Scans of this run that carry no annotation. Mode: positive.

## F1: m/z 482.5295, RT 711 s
strong (>30%): 254.281 482.535
medium (5-30%): 88.073 95.045 97.099 101.066 107.969 121.063 138.128 149.135 167.085 168.062 185.079 190.110 206.122 226.123 226.252 230.250 239.208 255.293 258.281 259.286 282.322 286.308 296.327 300.085 315.202 353.414 416.273 420.828 441.108 464.391 464.532 465.512 480.503 480.539

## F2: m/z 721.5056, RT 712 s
strong (>30%): 577.517 578.524 607.383 685.441
medium (5-30%): 96.860 99.109 148.985 165.928 167.216 174.144 180.083 184.075 185.073 195.176 251.094 260.170 286.308 290.132 294.956 314.281 315.183 339.294 341.307 347.175 364.262 495.269 551.317 551.407 556.216 577.373 579.536 586.604 595.370 605.550 663.443 673.201

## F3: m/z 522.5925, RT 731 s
strong (>30%): 522.595
medium (5-30%): 270.286 270.312
weak (<5%): 98.982 129.128 137.013 161.092 169.019 179.147 189.857 212.057 247.174 254.239 255.197 260.175 264.128 264.223 266.157 297.171 305.952 334.320 352.210 357.215 376.039 393.144 401.850 454.241 460.460 467.310 487.316 509.136 519.390 519.527 520.406 520.590 521.055

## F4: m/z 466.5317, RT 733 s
strong (>30%): 466.534
medium (5-30%): 83.055 95.080 100.007 101.063 104.962 105.940 109.066 123.077 147.119 158.955 177.163 179.169 184.112 185.980 187.235 193.123 200.200 208.099 239.042 242.075 242.275 243.292 271.133 273.103 288.181 296.336 301.050 321.204 331.134 343.926 344.206 403.319 464.278 464.326 464.419

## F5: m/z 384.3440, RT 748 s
strong (>30%): 382.298 382.447 384.346
medium (5-30%): 97.098 99.077 101.070 106.054 137.129 145.122 148.979 175.139 217.114 224.234 225.172 229.103 231.093 241.102 274.168 286.882 291.299 294.218 297.246 299.206 303.300 304.317 307.191 313.139 315.236 319.254 324.314 325.313 338.297 349.299 367.365 382.340

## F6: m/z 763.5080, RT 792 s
strong (>30%): 184.072 763.508
medium (5-30%): 124.994 131.065 135.002 151.147 156.036 164.009 167.980 185.073 185.992 210.117 216.925 224.011 226.952 239.097 243.867 247.166 294.946 353.888 356.019 367.227 376.970 404.718 415.221 424.710 460.918 480.250 503.312 603.540 625.526 723.497 756.492 757.491 760.574 761.567

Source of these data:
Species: Pseudomonas aeruginosa
Instrument: maXis
Study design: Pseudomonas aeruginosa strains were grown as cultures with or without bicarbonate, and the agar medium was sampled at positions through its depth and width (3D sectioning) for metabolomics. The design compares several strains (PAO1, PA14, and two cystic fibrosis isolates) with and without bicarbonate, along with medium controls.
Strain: PA14
Treatment: no bicarbonate (control)
Project: Bicarbonate and Pseudomonas 3D
